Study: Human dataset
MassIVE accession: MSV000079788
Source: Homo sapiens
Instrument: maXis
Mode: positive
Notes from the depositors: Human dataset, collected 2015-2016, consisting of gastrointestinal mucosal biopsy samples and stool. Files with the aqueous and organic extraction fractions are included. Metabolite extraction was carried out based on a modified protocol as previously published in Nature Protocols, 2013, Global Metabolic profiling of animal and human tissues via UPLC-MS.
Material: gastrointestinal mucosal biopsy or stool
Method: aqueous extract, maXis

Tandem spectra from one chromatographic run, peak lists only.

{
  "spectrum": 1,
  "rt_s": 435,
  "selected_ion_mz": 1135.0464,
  "peaks": {"120.0799": 7621,"129.1015": 7485,"136.0755": 7480,"177.9981": 4079,"183.0747": 3108,"183.1492": 4345,"204.1357": 5263,"211.1427": 3535,"223.0205": 9999,"224.0211": 2658,"225.0174": 2317,"244.0919": 4885,"280.1288": 2763,"284.1967": 2344,"315.1285": 6479,"326.1700": 5654,"336.0673": 3164,"428.2122": 2583,"433.1525": 4065,"454.2301": 2658,"525.2674": 3015,"616.1757": 4589,"631.3375": 3366,"794.4064": 3491,"907.4907": 4004,"1020.5720": 3281,"1021.5773": 2639,"1091.6082": 3037}
}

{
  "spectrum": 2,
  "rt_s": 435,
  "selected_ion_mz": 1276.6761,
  "peaks": {"120.0800": 2951,"129.1021": 2690,"136.0742": 2986,"185.1256": 1640,"187.1070": 1688,"204.1334": 5522,"223.0204": 5219,"244.0883": 1836,"284.1227": 1788,"336.0652": 2232,"388.2505": 1836,"517.2934": 1903,"525.2616": 1950,"571.1800": 2514,"572.1785": 1970,"615.1700": 9999,"616.1759": 7753,"631.3381": 1788,"632.3403": 1755,"794.4074": 4257,"907.4913": 3208,"908.4856": 1675,"1020.5722": 2832,"1021.5712": 2885,"1091.6082": 1937,"1231.3486": 5288,"1232.3580": 4021,"1233.3477": 1734}
}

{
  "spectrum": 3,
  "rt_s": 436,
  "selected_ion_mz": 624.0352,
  "peaks": {"393.9709": 360,"413.9769": 226,"415.9718": 270,"455.9861": 323,"475.9936": 415,"477.9883": 576,"540.0068": 1399,"541.0085": 212,"558.0162": 532,"622.0307": 9999,"624.0339": 238}
}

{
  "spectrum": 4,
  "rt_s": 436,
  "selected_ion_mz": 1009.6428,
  "peaks": {"120.0801": 9999,"129.1018": 5224,"136.0750": 9647,"157.1335": 2470,"183.1483": 5273,"185.1274": 1997,"204.1340": 4296,"211.1436": 2367,"217.0632": 3100,"221.1278": 2355,"242.1491": 2539,"244.0923": 4819,"249.1228": 1946,"284.1965": 3003,"313.1862": 2261,"314.1163": 2790,"315.1285": 5551,"317.2184": 1860,"326.1702": 6445,"388.2548": 1741,"428.2141": 1896,"454.2306": 3352,"525.2659": 2683,"631.3411": 2810,"794.4065": 7201,"795.4075": 3447,"907.4902": 3918,"908.4915": 2815}
}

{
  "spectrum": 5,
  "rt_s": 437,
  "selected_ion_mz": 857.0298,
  "peaks": {"102.0557": 1383,"110.0710": 2964,"120.0803": 9999,"129.0653": 1391,"129.1020": 8813,"130.0640": 1691,"136.0755": 8339,"141.1030": 2036,"157.1318": 1839,"159.0916": 2280,"169.0987": 1565,"171.1126": 3191,"183.1501": 1721,"185.0926": 1454,"197.1275": 1666,"201.1231": 1383,"211.1440": 1714,"215.1395": 1376,"217.1328": 1352,"227.1723": 1997,"240.1339": 1462,"258.1101": 1454,"284.1991": 1682,"315.1273": 1525,"326.1761": 1556,"525.2755": 1525,"616.1791": 4135,"617.1863": 1650}
}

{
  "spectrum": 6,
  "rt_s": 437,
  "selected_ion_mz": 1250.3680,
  "peaks": {"120.0791": 2425,"129.1012": 2873,"136.0756": 2966,"185.1641": 1183,"189.1245": 1623,"200.1020": 955,"204.0872": 1378,"216.0978": 972,"219.1076": 972,"226.1182": 972,"231.0965": 1133,"276.1747": 1039,"282.1268": 981,"284.1208": 1471,"326.1797": 1082,"498.1375": 1006,"525.2712": 1056,"598.1541": 1141,"614.1924": 1318,"615.1732": 5956,"616.1764": 9999,"617.1824": 3423,"618.1851": 1826,"738.3894": 1428,"850.4738": 1116,"1231.3530": 2807,"1232.3527": 2612,"1233.3644": 1243}
}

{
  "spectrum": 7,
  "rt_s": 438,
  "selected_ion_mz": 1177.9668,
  "peaks": {"120.0808": 9521,"121.0813": 2871,"129.1020": 7841,"136.0742": 9999,"143.1158": 3147,"183.1500": 4043,"187.0707": 4907,"204.1359": 3442,"221.1278": 3796,"244.0938": 3781,"245.0949": 3071,"249.1262": 3318,"314.1133": 5507,"315.1268": 3503,"326.1721": 7406,"429.1845": 2761,"454.2266": 5707,"525.2691": 3086,"616.1790": 7963,"617.1734": 3039,"631.3438": 2917,"632.3372": 2746,"794.4088": 7270,"795.4088": 2900,"907.4860": 2824,"1020.5795": 3332,"1021.5707": 3349,"1091.6184": 2917}
}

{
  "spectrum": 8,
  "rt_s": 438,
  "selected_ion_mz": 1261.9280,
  "peaks": {"120.0805": 2927,"129.1018": 3081,"136.0754": 3205,"183.1483": 3139,"204.1334": 5678,"242.1478": 1636,"244.0917": 2114,"286.1213": 2265,"314.1164": 5263,"315.1280": 2829,"317.2174": 2082,"326.1703": 9999,"429.1813": 1996,"454.2294": 5937,"517.2977": 1741,"525.2667": 3296,"616.1779": 3747,"617.1794": 1991,"631.3407": 3603,"741.3254": 4577,"794.4047": 6899,"795.4085": 3347,"907.4879": 4914,"908.4905": 2556,"1020.5729": 4421,"1021.5742": 2344,"1091.6132": 3437,"1092.6163": 2878}
}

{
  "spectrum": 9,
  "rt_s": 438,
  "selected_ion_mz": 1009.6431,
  "peaks": {"120.0801": 8573,"129.1018": 4736,"136.0750": 9999,"157.1326": 2138,"171.1122": 1893,"183.1480": 5820,"185.1271": 2754,"204.1338": 5209,"211.1431": 2223,"217.0627": 2956,"221.1276": 2312,"242.1489": 2905,"244.0922": 6249,"284.1965": 3423,"314.1165": 3757,"315.1286": 6132,"326.1703": 6957,"388.2546": 1907,"428.2143": 2661,"429.1807": 1836,"454.2300": 2978,"525.2657": 3269,"591.2754": 2066,"631.3414": 3435,"794.4050": 8232,"795.4081": 3066,"907.4901": 5737,"908.4929": 2771}
}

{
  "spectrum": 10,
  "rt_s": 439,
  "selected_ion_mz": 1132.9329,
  "peaks": {"120.0798": 3755,"129.1019": 2049,"136.0745": 2973,"183.1474": 1957,"185.1274": 1122,"204.1324": 2230,"221.1258": 1163,"242.1508": 1942,"244.0928": 2046,"284.1945": 1174,"314.1159": 2016,"315.1291": 2378,"317.2172": 1122,"326.1705": 3845,"346.1753": 1230,"388.2526": 1141,"454.2270": 2359,"478.1931": 1108,"525.2653": 1528,"616.1757": 9999,"617.1797": 4306,"631.3414": 1813,"794.4071": 3308,"795.4104": 1203,"907.4906": 2130,"1020.5784": 1248,"1021.5786": 1115,"1091.6107": 1584}
}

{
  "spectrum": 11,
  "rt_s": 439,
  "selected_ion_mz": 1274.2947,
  "peaks": {"120.0797": 2333,"129.1016": 2934,"136.0744": 1332,"183.1493": 1172,"204.1332": 2529,"217.0612": 1130,"314.1151": 2934,"315.1257": 1754,"326.1706": 3437,"428.2139": 1361,"429.1814": 1516,"454.2315": 1533,"525.2680": 1135,"571.1823": 1687,"615.1694": 9999,"616.1740": 7114,"617.1782": 2445,"631.3372": 1888,"741.3207": 1407,"794.4048": 2496,"795.4117": 1373,"907.4862": 2483,"908.4955": 1127,"1020.5698": 1893,"1091.6121": 2169,"1092.6329": 1105,"1231.3494": 5336,"1232.3491": 2844}
}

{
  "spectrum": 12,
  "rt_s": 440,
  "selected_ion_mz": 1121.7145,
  "peaks": {"120.0799": 8158,"129.1016": 4689,"136.0751": 8134,"183.1485": 6435,"204.1332": 6415,"211.1431": 2778,"217.0629": 3335,"221.1270": 2558,"242.1493": 3349,"244.0917": 5663,"284.1974": 3134,"314.1164": 7704,"315.1278": 7651,"326.1706": 9999,"428.2107": 3091,"429.1798": 2737,"454.2287": 7070,"525.2657": 4331,"631.3414": 4914,"741.3240": 3593,"794.4034": 9638,"795.4070": 4914,"907.4883": 7377,"908.4905": 4057,"1020.5715": 5205,"1021.5765": 3039,"1091.6086": 5580,"1092.6145": 3537}
}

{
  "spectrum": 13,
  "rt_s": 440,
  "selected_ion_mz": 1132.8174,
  "peaks": {"120.0795": 3982,"129.1022": 2688,"136.0751": 3825,"183.1461": 2351,"204.1329": 2044,"242.1485": 1402,"244.0928": 2364,"284.1968": 1775,"298.2088": 1263,"314.1167": 2436,"315.1270": 1775,"317.2161": 1304,"326.1690": 3510,"426.2720": 1815,"428.2067": 1240,"454.2293": 2480,"525.2633": 1227,"615.1772": 1488,"616.1759": 9999,"617.1772": 4287,"618.1796": 1761,"631.3453": 2076,"794.4014": 3064,"795.4073": 1510,"907.4822": 1838,"908.4826": 1326,"1020.5815": 2041,"1092.5999": 1788}
}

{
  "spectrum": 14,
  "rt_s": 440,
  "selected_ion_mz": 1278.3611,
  "peaks": {"120.0803": 1495,"129.1009": 1550,"136.0758": 599,"183.1468": 814,"204.1343": 882,"242.1554": 668,"284.1239": 748,"314.1164": 1006,"315.1257": 764,"317.2143": 577,"326.1715": 1429,"454.2259": 879,"571.1764": 1770,"572.1819": 588,"597.1548": 770,"613.1740": 662,"615.1675": 9999,"616.1730": 6733,"617.1780": 2898,"741.3210": 668,"794.4025": 1118,"795.4044": 607,"907.4890": 1014,"1229.3578": 566,"1231.3491": 3142,"1232.3508": 3388,"1233.3496": 2005,"1234.3590": 805}
}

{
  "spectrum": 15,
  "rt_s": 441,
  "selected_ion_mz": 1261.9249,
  "peaks": {"120.0801": 4560,"129.1010": 4477,"136.0747": 2512,"183.1489": 3723,"204.1331": 7109,"244.0916": 2184,"314.1162": 6362,"315.1262": 4970,"317.2165": 2455,"326.1704": 9999,"343.1949": 2325,"388.2559": 2861,"427.1988": 2304,"428.2134": 2732,"429.1803": 2417,"454.2287": 5268,"525.2659": 2539,"616.1753": 4902,"631.3397": 4807,"741.3212": 4445,"794.4033": 7802,"795.4067": 3630,"907.4876": 6640,"908.4918": 3667,"1020.5746": 5683,"1021.5720": 2866,"1091.6096": 4890,"1092.6140": 3491}
}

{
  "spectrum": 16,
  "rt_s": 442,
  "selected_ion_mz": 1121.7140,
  "peaks": {"120.0800": 8481,"129.1015": 4787,"136.0749": 9457,"183.1487": 6108,"185.1282": 3069,"204.1335": 5527,"211.1425": 3581,"217.0635": 3501,"242.1502": 3193,"244.0918": 6176,"284.1953": 3288,"314.1155": 7148,"315.1279": 6430,"317.2167": 2995,"326.1702": 9848,"327.1720": 3115,"429.1798": 3142,"454.2277": 5351,"525.2650": 3269,"631.3379": 4880,"741.3232": 3340,"794.4052": 9999,"795.4055": 4587,"907.4868": 6762,"908.4888": 3166,"1020.5714": 6557,"1091.6107": 4133,"1092.6086": 3418}
}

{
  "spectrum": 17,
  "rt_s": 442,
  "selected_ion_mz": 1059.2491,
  "peaks": {"120.0814": 3718,"129.1015": 8583,"200.1021": 9999,"240.1347": 3376,"257.1233": 4226,"271.1387": 5283,"315.1262": 3264,"329.1462": 4494,"351.2000": 3972,"358.1706": 3186,"399.1968": 3750,"427.2249": 3296,"616.1788": 4440,"617.1790": 3383,"652.0009": 8437,"652.3336": 4511,"652.6680": 4272,"675.6799": 5869,"676.0140": 6503,"676.3501": 3271,"731.7130": 4177,"755.7226": 4790,"756.0508": 3613,"756.3853": 3391,"785.4073": 3510,"912.9736": 4877,"977.4984": 4123,"1013.0147": 3955}
}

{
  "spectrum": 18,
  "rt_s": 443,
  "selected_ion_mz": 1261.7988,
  "peaks": {"120.0803": 5092,"129.1010": 4460,"136.0753": 4860,"183.1480": 4973,"204.1331": 7465,"244.0916": 2780,"284.1971": 2311,"314.1154": 7441,"315.1277": 5000,"317.2170": 2871,"326.1698": 9999,"429.1815": 2286,"454.2285": 4653,"525.2652": 2827,"542.2260": 2766,"616.1758": 5849,"617.1796": 2866,"631.3408": 4538,"741.3240": 4968,"742.3264": 2335,"794.4030": 8349,"795.4070": 3479,"907.4891": 5112,"908.4882": 2737,"1020.5731": 5185,"1021.5768": 3012,"1091.6100": 4746,"1092.6141": 2668}
}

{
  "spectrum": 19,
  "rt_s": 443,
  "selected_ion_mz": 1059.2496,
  "peaks": {"101.0698": 3051,"120.0800": 3755,"129.1015": 8764,"186.1235": 3005,"200.1015": 9999,"200.1377": 5151,"240.1313": 3552,"244.0923": 3432,"257.1238": 3906,"258.1071": 4721,"271.1387": 6244,"287.1299": 3005,"328.1589": 2893,"399.1978": 2968,"616.1729": 5239,"651.9998": 6762,"652.3348": 7660,"675.6798": 4826,"676.0157": 5141,"676.3441": 5278,"709.0283": 2915,"731.7044": 3171,"732.3795": 2954,"755.3898": 3711,"755.7226": 4011,"756.3937": 3374,"785.4096": 3230,"977.9991": 4865}
}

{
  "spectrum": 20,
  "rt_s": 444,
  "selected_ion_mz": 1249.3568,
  "peaks": {"110.0719": 1604,"120.0798": 2719,"129.1019": 3549,"136.0756": 2658,"159.0914": 1306,"173.1261": 1487,"183.1125": 1198,"200.1025": 1333,"204.0836": 1225,"242.1465": 1306,"244.0889": 2171,"284.1201": 1793,"302.2020": 1306,"340.1910": 1207,"571.1760": 1802,"614.1903": 1207,"615.1680": 7880,"616.1757": 9999,"617.1799": 3828,"618.1751": 1162,"632.0773": 1225,"730.8970": 1135,"731.1455": 1207,"830.9305": 1108,"1231.3416": 2712,"1232.3462": 3459,"1233.3463": 1927,"1249.3556": 1450}
}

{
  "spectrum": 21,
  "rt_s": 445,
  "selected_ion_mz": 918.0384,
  "peaks": {"110.0701": 1972,"120.0805": 9999,"129.1016": 8002,"136.0754": 9657,"157.1342": 1712,"171.1122": 2192,"183.1475": 3984,"185.1274": 2192,"204.1337": 2099,"211.1430": 1754,"217.0642": 1499,"221.1271": 1837,"242.1484": 2365,"244.0923": 4477,"249.1199": 1927,"284.1966": 3091,"313.1869": 1610,"315.1298": 4570,"326.1686": 5063,"428.2103": 2475,"429.1811": 1720,"454.2305": 2115,"478.1910": 1620,"525.2664": 1499,"631.3410": 1867,"794.4056": 3447,"795.4056": 1677,"907.4877": 1802}
}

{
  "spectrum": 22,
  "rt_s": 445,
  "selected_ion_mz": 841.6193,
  "peaks": {"101.0718": 1459,"110.0707": 2622,"114.0534": 1716,"120.0797": 9999,"129.1013": 7192,"136.0745": 8920,"143.1153": 1910,"157.1324": 2514,"159.0885": 1665,"171.1133": 2038,"183.1475": 2846,"185.1274": 2013,"204.1315": 2651,"221.1278": 1880,"241.0809": 1597,"242.1464": 2412,"244.0927": 2956,"249.1190": 1936,"278.1119": 1506,"284.1969": 1777,"315.1274": 4665,"326.1728": 2442,"454.2271": 2287,"525.2663": 1631,"616.1766": 6044,"617.1815": 2137,"794.4122": 1708,"795.4072": 1537}
}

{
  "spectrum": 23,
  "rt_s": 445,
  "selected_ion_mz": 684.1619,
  "peaks": {"103.0520": 2281,"110.0691": 4946,"111.0899": 2937,"129.1024": 4816,"136.0712": 2245,"137.0694": 2226,"155.0769": 1861,"159.0906": 2863,"187.1066": 1970,"197.1287": 3393,"202.1201": 2116,"216.1333": 1898,"226.1181": 2043,"355.1227": 1935,"397.8608": 1825,"498.1467": 3850,"505.2534": 2025,"521.1370": 9999,"522.1372": 2773,"552.1586": 1843,"594.1685": 6899,"595.1641": 2573,"612.1823": 2408,"622.0244": 2062,"638.1597": 4453,"656.1718": 9125,"657.1751": 7260,"658.1746": 2025}
}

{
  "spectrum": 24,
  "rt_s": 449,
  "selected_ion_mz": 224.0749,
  "peaks": {"96.9363": 906,"101.9511": 1047,"103.0520": 812,"107.9292": 906,"114.9433": 609,"118.0370": 843,"121.0264": 1110,"121.0646": 812,"126.0715": 1031,"137.1239": 1047,"141.9565": 765,"149.0220": 9999,"150.0242": 1969,"156.8859": 703,"161.9683": 734,"167.8598": 594,"170.9905": 609,"176.9843": 500,"177.0530": 781,"178.1206": 1141,"196.1162": 562,"202.8938": 719,"207.0231": 703,"210.8936": 953}
}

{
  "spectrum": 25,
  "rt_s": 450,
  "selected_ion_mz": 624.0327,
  "peaks": {"331.9512": 209,"393.9696": 418,"413.9757": 211,"415.9709": 209,"455.9850": 266,"475.9933": 374,"477.9874": 472,"540.0049": 1300,"558.0142": 534,"622.0294": 9999,"624.0319": 221}
}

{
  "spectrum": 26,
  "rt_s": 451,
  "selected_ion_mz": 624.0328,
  "peaks": {"331.9513": 215,"393.9694": 347,"413.9763": 281,"415.9714": 336,"455.9861": 275,"475.9928": 339,"477.9890": 668,"540.0053": 1549,"558.0143": 438,"622.0288": 9999,"624.0319": 231}
}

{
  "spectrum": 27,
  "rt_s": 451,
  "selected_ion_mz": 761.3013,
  "peaks": {"102.0546": 1344,"110.0704": 2932,"112.0856": 1700,"120.0799": 3962,"129.1011": 7563,"136.0746": 3642,"143.1178": 1318,"159.0923": 2749,"173.0908": 1388,"181.0553": 1284,"185.1282": 2003,"201.0885": 1344,"201.1205": 1352,"209.1015": 1578,"212.1010": 1439,"213.0871": 1327,"215.1381": 1371,"240.1345": 2324,"241.1309": 1371,"258.1136": 1310,"299.1377": 9999,"300.1414": 2394,"372.1864": 1318,"475.1710": 6191,"476.1725": 1855,"477.1748": 1544,"583.2500": 1578,"616.1735": 1284}
}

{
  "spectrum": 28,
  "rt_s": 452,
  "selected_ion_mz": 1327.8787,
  "peaks": {"101.0679": 2390,"110.0693": 3596,"120.0793": 7055,"129.1002": 9999,"132.0973": 2622,"136.0756": 6171,"155.0848": 2459,"168.0630": 3154,"185.1274": 2413,"200.1021": 3039,"204.0866": 3247,"211.1410": 2690,"242.1492": 2946,"244.0934": 3108,"257.1661": 2413,"284.1237": 4502,"299.1785": 2551,"300.1390": 2551,"359.1624": 2575,"616.1768": 8817,"617.1804": 4223,"618.1732": 2483,"684.8593": 2761,"731.3763": 2876,"740.8198": 2644,"807.4277": 2575,"880.1196": 2715,"1273.5940": 2668}
}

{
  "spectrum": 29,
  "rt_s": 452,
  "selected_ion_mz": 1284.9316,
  "peaks": {"110.0711": 8681,"120.0798": 8515,"129.0995": 9999,"136.0738": 7167,"168.0690": 4121,"171.1111": 3462,"186.0750": 3571,"189.1271": 4204,"200.1020": 4450,"204.0861": 5522,"217.1265": 3186,"219.1114": 3296,"226.1166": 4257,"231.0966": 5468,"240.0995": 4121,"284.1261": 5385,"326.1729": 5629,"357.1465": 5000,"357.1820": 4314,"388.1588": 3598,"616.1717": 9643,"617.1833": 5908,"631.5565": 3515,"649.8307": 3901,"684.8591": 3818,"685.3533": 3764,"907.4989": 3435,"1047.0709": 3379}
}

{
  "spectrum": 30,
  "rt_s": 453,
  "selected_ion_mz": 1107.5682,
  "peaks": {"101.0689": 2394,"110.0699": 2724,"120.0800": 6225,"126.0533": 2264,"129.0635": 2817,"129.1012": 9999,"132.0776": 2429,"136.0745": 8349,"157.1320": 2170,"159.0895": 6049,"171.1125": 3762,"185.0884": 2217,"186.0844": 2204,"200.1025": 3291,"201.1220": 2654,"211.1451": 2712,"226.1151": 3996,"240.0984": 2193,"240.1291": 2181,"260.1371": 3091,"288.1275": 2783,"297.1192": 2170,"316.1292": 2464,"326.1749": 2264,"359.1026": 2381,"392.1813": 2170,"676.0066": 2358,"737.7209": 2252}
}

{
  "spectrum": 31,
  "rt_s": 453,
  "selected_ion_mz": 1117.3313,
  "peaks": {"98.0216": 2201,"102.0559": 1925,"103.0534": 2846,"120.0795": 7817,"129.1002": 9999,"132.0808": 2250,"136.0739": 6552,"159.0912": 2671,"169.0959": 1958,"183.1512": 2832,"186.1223": 2281,"204.0846": 2702,"212.1035": 1974,"221.0916": 2475,"227.1044": 1877,"240.1262": 2475,"258.1077": 2734,"299.1357": 2427,"313.1552": 2702,"316.1345": 2297,"324.1382": 1925,"326.1714": 2944,"429.2032": 2217,"452.2305": 1990,"616.1752": 4821,"785.7103": 2103,"907.4917": 2346,"1020.5739": 2201}
}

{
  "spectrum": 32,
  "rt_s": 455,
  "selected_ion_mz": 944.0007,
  "peaks": {"102.0536": 1990,"120.0793": 9999,"129.1012": 5737,"136.0739": 3103,"159.0881": 1803,"186.1211": 1990,"187.0733": 2170,"187.1078": 2241,"197.1246": 1603,"201.1208": 2009,"203.1220": 1345,"212.1022": 1327,"213.0863": 1732,"215.1344": 1474,"216.0956": 2744,"226.1190": 2402,"242.1483": 1345,"244.0912": 2247,"277.1174": 1416,"285.1533": 1249,"342.1831": 1327,"356.1420": 1352,"616.1740": 1345,"712.3420": 1443,"716.4449": 1571,"823.5074": 1551,"824.0167": 1236,"824.5303": 1274}
}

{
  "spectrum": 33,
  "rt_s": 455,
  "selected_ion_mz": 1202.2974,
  "peaks": {"101.0694": 5053,"110.0718": 8261,"120.0799": 6684,"129.0997": 9491,"130.1036": 3823,"136.0739": 9999,"159.0881": 6362,"167.0783": 5024,"168.0684": 3315,"169.0939": 5615,"183.1504": 7167,"186.1195": 4011,"191.1144": 3584,"203.0997": 3261,"204.0786": 4653,"213.0863": 3850,"226.1184": 7485,"242.1491": 3530,"314.1681": 3315,"318.1421": 3930,"331.1437": 4118,"405.1778": 4865,"614.1897": 3208,"616.1724": 9652,"669.8717": 3530,"859.7803": 3850,"957.4735": 4118,"1045.5690": 3235}
}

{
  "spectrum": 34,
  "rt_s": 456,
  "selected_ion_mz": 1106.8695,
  "peaks": {"110.0710": 2732,"120.0799": 5263,"129.0643": 2042,"129.1014": 9999,"136.0742": 4165,"159.0921": 3964,"167.0767": 2148,"186.0837": 2507,"186.1192": 2042,"187.0722": 2241,"200.1015": 2202,"216.1378": 2268,"240.1358": 1963,"249.1608": 2069,"266.1175": 1976,"271.1400": 2798,"274.0844": 2108,"287.1472": 2361,"297.1540": 1963,"329.1825": 1883,"343.1591": 1990,"392.1801": 1990,"454.2501": 1922,"532.2438": 1963,"553.2960": 1963,"616.1689": 3156,"652.3358": 2295,"676.0059": 2824}
}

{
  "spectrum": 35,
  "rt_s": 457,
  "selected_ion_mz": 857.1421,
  "peaks": {"110.0695": 5219,"120.0805": 7343,"129.1014": 9999,"130.0648": 1990,"136.0737": 5434,"143.1154": 2563,"157.1342": 1723,"159.0907": 5497,"167.0791": 1877,"169.0970": 1877,"171.1143": 3220,"173.0913": 1610,"173.1268": 2062,"186.1240": 1631,"187.1039": 1661,"195.1113": 1651,"201.1219": 2861,"202.1187": 1723,"213.0866": 1621,"215.1359": 2051,"226.1558": 2624,"228.1324": 2020,"229.1165": 2041,"233.1606": 1621,"242.1457": 1846,"315.1654": 1712,"616.1733": 3117,"617.3597": 1610}
}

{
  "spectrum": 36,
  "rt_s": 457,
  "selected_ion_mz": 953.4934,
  "peaks": {"102.0552": 3200,"110.0710": 3235,"120.0796": 7382,"129.1014": 9999,"130.0636": 2788,"130.1028": 2634,"136.0758": 5956,"155.0785": 2427,"159.0896": 4165,"170.0570": 2375,"171.1101": 2805,"186.0848": 2563,"186.1235": 2478,"197.1247": 2822,"199.1845": 2890,"212.1047": 2856,"216.0972": 2444,"229.0969": 2737,"233.0955": 3305,"242.1456": 2427,"262.1172": 2702,"284.1281": 2478,"314.1512": 3235,"355.1644": 2478,"363.1651": 2392,"616.1785": 4130,"617.1715": 2788,"769.6786": 2529}
}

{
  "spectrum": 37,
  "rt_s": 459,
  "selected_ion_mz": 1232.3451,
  "peaks": {"107.0594": 2824,"110.0709": 2873,"120.0816": 9286,"129.0650": 2531,"129.1003": 6459,"136.0741": 4816,"138.0532": 4865,"167.0803": 3833,"171.1106": 3193,"213.0855": 3391,"228.1317": 2507,"245.0720": 2776,"280.1622": 2507,"374.1263": 2556,"541.2748": 2800,"565.3305": 2629,"571.1776": 3193,"579.7805": 2824,"615.1672": 9999,"616.1731": 6288,"617.1749": 4152,"628.3130": 2531,"647.8407": 2629,"649.5907": 4299,"656.3472": 3415,"656.5915": 4028,"1228.1017": 2751,"1229.0911": 2973}
}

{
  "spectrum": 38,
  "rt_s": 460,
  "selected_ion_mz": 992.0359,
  "peaks": {"120.0795": 9999,"129.1033": 7240,"136.0749": 7079,"155.0815": 3044,"157.1306": 2649,"159.0894": 5385,"173.1257": 3442,"185.1261": 3117,"198.0841": 2776,"200.1004": 3208,"201.1228": 3496,"213.0833": 4631,"217.0802": 3208,"218.1001": 2666,"227.1058": 3423,"228.1326": 2829,"230.1143": 3620,"240.1328": 2719,"244.0953": 3081,"245.1303": 3027,"298.1759": 2810,"343.1617": 3496,"343.2006": 2649,"344.1776": 4433,"366.1395": 2702,"380.7234": 3352,"398.2482": 2632,"508.7769": 2739}
}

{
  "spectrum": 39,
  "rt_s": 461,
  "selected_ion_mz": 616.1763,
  "peaks": {"498.1490": 371,"499.1513": 184,"543.1478": 135,"555.1656": 391,"556.1671": 189,"557.1616": 4284,"557.2551": 115,"558.1650": 1306,"558.2316": 116,"559.1699": 338,"614.1788": 637,"616.1756": 9999}
}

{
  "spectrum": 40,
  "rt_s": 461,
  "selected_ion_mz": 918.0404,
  "peaks": {"104.0532": 2076,"120.0795": 9335,"129.1016": 9999,"130.0652": 3547,"130.1052": 2230,"136.0750": 6796,"138.0527": 2502,"157.1322": 2408,"159.0908": 7153,"173.0864": 1898,"185.0936": 1921,"187.1418": 2123,"197.1300": 3486,"215.1388": 2514,"217.1331": 1910,"235.1435": 1921,"239.1164": 1946,"240.1341": 2514,"242.1493": 2242,"244.0910": 3000,"257.1620": 2159,"284.1510": 2064,"315.1252": 4008,"343.1952": 2182,"531.2432": 2004,"616.1704": 2527,"631.3486": 2514,"794.4016": 3037}
}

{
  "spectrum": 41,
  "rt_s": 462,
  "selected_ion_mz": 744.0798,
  "peaks": {"103.0528": 2066,"110.0702": 2462,"112.0848": 2156,"120.0795": 9999,"121.0803": 3813,"129.1020": 7001,"136.0743": 3430,"139.0856": 2041,"153.0672": 2130,"155.0791": 3137,"155.1140": 1849,"167.0788": 1938,"171.1098": 2053,"173.0880": 2705,"173.1287": 2104,"184.0669": 1837,"187.0685": 2270,"195.1112": 1964,"197.1250": 1786,"201.1231": 3571,"216.0946": 2448,"217.0931": 1938,"226.1163": 1811,"243.1331": 1964,"244.0891": 2575,"259.1026": 4004,"286.1366": 2027,"288.1463": 1887}
}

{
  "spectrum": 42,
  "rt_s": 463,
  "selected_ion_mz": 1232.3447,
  "peaks": {"110.0719": 2500,"115.0827": 2356,"120.0793": 9999,"129.1010": 6537,"136.0762": 4179,"138.0527": 4160,"139.0560": 2766,"184.0696": 2376,"185.0855": 3361,"201.1026": 2152,"203.1031": 2315,"204.0844": 2622,"221.1270": 2192,"236.1050": 2069,"245.1252": 2336,"280.1606": 2171,"284.1238": 4794,"339.2522": 2131,"353.1782": 3955,"558.2631": 2888,"565.3115": 2192,"615.1673": 4016,"616.1714": 3628,"649.5822": 2724,"681.3629": 2295,"715.3842": 2376,"725.3729": 2254,"1210.9967": 2131}
}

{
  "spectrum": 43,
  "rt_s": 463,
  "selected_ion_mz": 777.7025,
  "peaks": {"102.0566": 2102,"110.0703": 3816,"120.0799": 8749,"129.1013": 9999,"132.0809": 1822,"136.0740": 7094,"143.1145": 2381,"159.0893": 3791,"169.0936": 1944,"183.1443": 1980,"185.0910": 1689,"185.1613": 1969,"197.1261": 2563,"201.1214": 2163,"213.0825": 2247,"215.1362": 2126,"216.1361": 1969,"226.1557": 2029,"227.0994": 2296,"228.1367": 2588,"231.1195": 1689,"234.1176": 1810,"240.1327": 3330,"242.1490": 2090,"313.1541": 2247,"350.1388": 1980,"499.2271": 2527,"639.3433": 1810}
}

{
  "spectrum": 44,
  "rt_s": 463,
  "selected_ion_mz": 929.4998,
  "peaks": {"110.0705": 2097,"120.0797": 8217,"129.1008": 9999,"136.0751": 5468,"138.0535": 2355,"155.0794": 1532,"157.1321": 2064,"159.0897": 3718,"171.1107": 1766,"183.1478": 1919,"185.0910": 1968,"185.1635": 1999,"199.1060": 1814,"211.1421": 2807,"213.0874": 1670,"215.1385": 2854,"217.1307": 2306,"223.1037": 1911,"226.1186": 1927,"227.1808": 1395,"233.1633": 1330,"242.1467": 1798,"249.1572": 1435,"272.1554": 1992,"277.1167": 1492,"325.1860": 1670,"362.2066": 1444,"389.1785": 1387}
}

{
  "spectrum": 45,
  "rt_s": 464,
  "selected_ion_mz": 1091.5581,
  "peaks": {"120.0791": 6230,"129.1006": 9999,"146.0939": 2688,"200.1014": 5873,"200.1368": 3437,"227.1012": 2746,"240.0945": 2461,"243.1404": 3615,"244.0876": 2355,"258.1034": 2925,"271.1389": 6074,"287.1361": 2473,"314.1797": 2365,"328.1584": 2413,"342.1742": 2390,"356.1936": 2497,"411.1899": 2531,"577.3720": 2949,"651.9963": 4887,"652.3363": 3484,"652.6638": 3008,"669.8607": 2510,"709.0279": 3103,"738.0426": 2378,"742.3837": 2639,"756.0631": 2365,"785.7322": 2925,"1013.0266": 2580}
}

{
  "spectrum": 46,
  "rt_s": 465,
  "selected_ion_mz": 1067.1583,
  "peaks": {"103.0536": 3625,"120.0798": 6987,"126.0603": 2156,"129.1012": 9999,"136.0747": 3755,"138.0562": 4887,"159.0908": 8012,"167.0822": 2101,"168.0668": 4033,"169.0669": 2175,"171.1084": 2566,"187.1434": 2583,"197.1252": 2510,"201.1193": 2193,"204.0863": 5873,"211.1055": 2323,"231.1078": 2230,"240.1348": 2286,"244.0854": 3327,"249.1626": 2286,"327.1724": 2137,"341.1447": 2248,"345.1490": 2993,"366.1397": 2212,"390.1920": 3215,"395.2242": 2212,"617.1755": 2379,"709.3792": 2304}
}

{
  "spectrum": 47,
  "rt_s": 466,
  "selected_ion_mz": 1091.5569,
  "peaks": {"120.0806": 5761,"126.0544": 3623,"129.1014": 8280,"131.0819": 3276,"138.0552": 9999,"168.0671": 5053,"183.1114": 3166,"185.0905": 3134,"200.1038": 8676,"200.1380": 3181,"201.1225": 5605,"204.0836": 4914,"240.1343": 4440,"258.1127": 3449,"271.1396": 4851,"274.0911": 3308,"311.1307": 4550,"328.1614": 3401,"329.1808": 3637,"330.1568": 3308,"342.1776": 2976,"366.1361": 4016,"499.2870": 3337,"652.3307": 5703,"675.6793": 5888,"755.3829": 4550,"1013.5162": 3259,"1014.0048": 3432}
}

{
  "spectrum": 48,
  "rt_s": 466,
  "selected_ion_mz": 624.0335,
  "peaks": {"331.9522": 227,"393.9691": 321,"415.9708": 212,"455.9846": 383,"475.9931": 318,"477.9889": 508,"540.0046": 1346,"541.0085": 212,"558.0168": 449,"622.0290": 9999,"624.0326": 234}
}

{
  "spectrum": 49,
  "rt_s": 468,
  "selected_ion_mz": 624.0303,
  "peaks": {"331.9525": 205,"393.9674": 395,"413.9745": 255,"415.9700": 235,"455.9866": 310,"475.9914": 351,"477.9877": 585,"540.0056": 1316,"541.0070": 219,"558.0153": 509,"622.0292": 9999,"624.0316": 310}
}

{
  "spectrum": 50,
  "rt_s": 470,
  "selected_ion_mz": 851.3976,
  "peaks": {"102.0551": 380,"110.0693": 796,"120.0791": 1756,"129.1007": 2529,"130.0627": 521,"136.0764": 1056,"138.0516": 490,"159.0900": 788,"169.0952": 504,"173.1255": 502,"183.1129": 416,"183.1506": 413,"185.1286": 375,"186.1217": 707,"197.1256": 480,"200.1394": 433,"201.0850": 404,"201.1213": 497,"213.0881": 633,"226.1147": 442,"228.1311": 377,"233.1612": 380,"243.1346": 550,"244.0956": 373,"366.1395": 423,"437.1921": 9999,"438.1943": 3103,"439.2014": 428}
}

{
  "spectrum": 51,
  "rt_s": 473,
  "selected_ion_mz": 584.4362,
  "peaks": {"129.1006": 9999,"147.1149": 1595,"152.0536": 985,"186.1219": 5000,"187.1253": 1681,"211.2026": 1317,"238.1057": 1242,"241.1295": 953,"243.1673": 974,"244.1723": 900,"247.1228": 953,"253.1333": 2302,"253.1802": 889,"254.1431": 1317,"260.1956": 1380,"268.2278": 1070,"282.1812": 995,"287.9634": 856,"294.2786": 1006,"299.1383": 1070,"317.2187": 1371,"345.1450": 2013,"346.1410": 931,"412.2829": 846,"435.3366": 921,"471.3533": 2291,"558.0252": 1467,"584.4378": 3437}
}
